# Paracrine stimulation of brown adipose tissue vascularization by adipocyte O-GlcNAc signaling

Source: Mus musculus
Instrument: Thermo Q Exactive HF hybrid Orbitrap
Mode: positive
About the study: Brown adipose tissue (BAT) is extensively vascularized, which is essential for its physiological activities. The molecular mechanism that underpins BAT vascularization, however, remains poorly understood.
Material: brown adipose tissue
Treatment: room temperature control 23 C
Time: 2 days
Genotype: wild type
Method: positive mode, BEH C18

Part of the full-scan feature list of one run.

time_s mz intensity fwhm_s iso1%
431 235.1304 6.0e5 3 -
431 255.1592 4.7e5 3 -
431 229.1410 2.9e6 10 -
431 382.1541 9.1e5 2 16
432 282.2038 4.3e6 4 14
432 250.1777 3.0e6 4 14
432 161.0122 1.6e6 17 -
432 211.1694 5.1e5 4 14
432 193.1589 4.6e5 4 -
432 273.2535 4.2e5 4 -
433 143.9591 2.1e6 7 -
433 179.1068 1.4e6 4 11
433 125.9864 7.1e5 17 -
433 275.0889 5.8e5 4 14
433 73.0649 4.8e6 7 -
433 253.1070 1.0e6 4 14
433 235.0965 5.0e5 4 -
434 199.1307 9.7e5 3 -
434 509.3529 6.6e5 3 30
435 279.0931 1.0e6 4 20
435 174.1278 4.9e5 4 -
435 203.1068 4.5e5 4 13
436 210.1489 2.9e6 3 13
436 232.1307 1.1e6 3 13
436 193.1224 8.1e5 3 11
436 125.9863 7.0e5 4 -
436 274.1833 5.3e5 3 -
436 155.1067 3.7e5 3 -
437 225.1486 1.5e6 3 13
437 247.1304 4.3e5 3 -
439 393.2858 9.6e5 3 21
439 376.2592 8.5e5 3 23
439 398.2412 6.1e5 3 18
440 134.9966 9.4e5 13 -
440 116.9860 4.5e6 16 -
440 135.0805 3.5e6 2 -
440 225.1963 1.6e6 3 11
441 105.0700 5.0e6 3 10
441 790.3792 4.5e6 3 48
441 121.0649 4.2e6 2 9
441 222.0726 3.9e6 3 25
441 795.3347 3.2e6 3 49
441 425.1360 2.6e6 5 23
441 231.0778 2.0e6 3 27
441 472.1181 1.1e6 3 21
441 281.1018 1.1e6 3 16
441 125.9864 8.6e5 5 -
441 414.1395 7.8e5 2 36
441 240.1958 7.3e5 3 -
441 471.1328 6.9e5 3 21
441 222.0537 5.7e5 3 35
441 93.0700 5.2e5 3 -
441 811.3090 5.0e5 3 46
441 476.2646 4.6e5 5 29
441 295.2267 4.5e5 3 -
441 96.7945 4.4e5 3 -
441 455.1551 4.1e5 3 -
441 238.0857 4.1e5 3 -
441 221.0535 4.0e5 3 -
441 486.1085 4.0e5 3 -
441 229.0803 3.9e5 3 -
441 165.0759 3.7e5 3 -
441 231.0590 3.3e5 3 -
441 430.2224 3.2e5 3 -
441 101.0501 3.2e5 3 -
441 205.0786 3.0e5 3 -
442 73.0649 4.1e6 12 -
442 406.1535 1.9e6 3 48
442 213.0674 1.7e6 3 27
442 369.1695 1.1e6 3 24
442 487.1052 9.9e5 3 35
442 415.1397 8.1e5 2 47
442 251.0934 7.8e5 3 28
442 489.2274 7.0e5 2 -
442 96.7935 6.3e5 3 -
442 91.0543 5.8e5 3 -
442 462.2487 4.8e5 3 31
442 147.0653 4.6e5 3 -
442 398.1647 4.1e5 2 60
442 223.0514 3.8e5 2 -
442 285.1331 3.7e5 3 -
442 486.0976 3.2e5 3 -
442 491.1012 3.2e5 3 -
443 141.9587 4.5e6 22 -
443 242.2114 3.9e6 3 12
443 143.9591 2.3e6 9 -
443 172.1697 3.8e5 3 -
443 158.1541 4.1e6 3 10
443 264.1932 6.5e5 3 16
444 253.1409 4.1e5 4 -
444 180.1360 3.9e5 3 -
444 213.1487 3.1e5 4 -
444 231.1591 3.1e5 3 -
444 143.9591 2.2e6 4 -
445 183.0807 6.1e5 3 14
447 353.2296 3.5e5 7 -
447 195.1382 3.5e5 6 -
447 295.2266 3.2e5 6 19
447 223.0638 2.2e6 16 6
447 134.9966 9.4e5 3 -
447 206.1541 3.8e5 3 -
448 102.9703 4.8e5 7 -
448 140.0684 3.9e5 9 -
448 263.0562 7.9e5 15 6
448 327.0078 4.4e5 4 -
448 329.0049 3.8e5 4 -
450 143.9591 2.3e6 5 -
450 289.2160 5.5e5 3 21
450 224.0634 3.5e5 16 -
451 163.1119 3.2e5 4 -
451 134.9967 9.7e5 8 -
452 127.9795 7.7e5 173 -
452 149.0964 4.7e5 8 -
452 217.1226 4.2e5 4 -
453 163.0393 4.1e6 2 9
453 149.0235 1.8e6 2 9
453 178.9851 4.7e5 226 -
453 74.0601 3.7e5 107 -
453 116.9861 4.9e6 7 -
453 229.1411 4.0e6 21 -
453 259.0945 2.8e6 3 14
453 237.1126 2.6e6 3 13
453 140.9618 1.9e6 43 5
453 161.0123 1.8e6 12 -
453 205.0864 3.2e5 3 -
454 73.0649 4.1e6 24 -
454 143.9593 2.8e6 5 -
454 87.0805 2.6e6 67 -
454 91.0391 1.9e6 134 -
454 145.9546 1.3e6 367 6
454 211.1310 9.2e5 3 -
454 276.1993 5.2e5 3 -
454 296.2561 5.0e5 3 -
454 153.1278 7.8e5 3 -
454 171.1384 5.6e5 3 -
454 209.1541 5.4e5 3 -
455 387.1805 7.4e5 3 22
455 362.3267 6.4e5 3 18
455 129.0304 3.8e5 219 -
455 272.2586 2.7e6 3 17
455 409.1625 6.1e5 3 18
456 333.1672 2.9e6 4 18
456 300.1990 9.6e5 3 17
456 244.2636 3.3e5 2 -
457 250.1186 1.8e6 4 14
457 242.2115 3.8e5 4 -
457 227.2006 1.6e6 3 15
457 249.1824 6.7e5 3 19
457 245.1747 5.3e5 4 -
458 231.1591 1.0e6 4 12
458 253.1409 1.0e6 4 12
458 214.2530 5.7e5 4 18
458 296.2582 2.9e5 4 -
458 229.1411 3.2e6 6 -
458 143.9591 2.5e6 6 -
458 213.1486 6.5e5 5 12
459 116.9860 4.5e6 5 -
459 102.9703 4.5e5 5 -
460 290.2688 2.8e6 3 17
460 415.2114 1.2e6 3 26
460 437.1935 7.9e5 3 27
460 432.2380 5.6e5 3 24
460 460.2696 3.2e5 3 29
461 200.2375 3.3e6 4 15
461 277.1798 5.5e5 3 -
461 161.0962 3.1e5 5 -
462 141.0911 3.4e5 4 -
462 249.1097 3.1e5 3 -
464 116.9860 4.5e6 4 -
464 143.9591 2.7e6 3 -
464 224.1646 1.4e6 3 15
464 125.9864 1.3e6 24 -
464 246.1464 5.3e5 3 -
464 161.0598 3.9e5 3 -
465 229.1410 3.7e6 4 -
465 167.0703 1.8e6 2 9
465 254.2113 1.1e6 3 17
465 276.1931 6.5e5 3 -
465 217.0835 4.4e5 4 -
466 258.2064 5.3e5 4 14
466 102.9703 4.1e5 5 -
467 254.1750 5.5e5 4 -
467 107.0492 5.3e5 4 -
467 259.1302 5.2e5 4 17
468 143.9591 2.7e6 5 -
468 149.0598 7.6e5 4 -
468 337.1042 6.2e5 3 -
468 194.1178 3.5e5 28 -
468 141.9587 5.0e6 4 -
468 265.1795 4.2e6 2 16
468 229.1410 4.0e6 4 -
468 287.1614 1.6e6 2 15
468 172.1696 1.1e6 3 -
468 172.0945 3.9e5 17 -
468 280.1880 3.9e5 5 -
468 280.2243 3.1e5 3 -
469 184.1697 6.9e5 2 -
470 161.0123 1.9e6 29 -
470 231.1590 7.6e5 4 14
470 253.1409 6.6e5 4 13
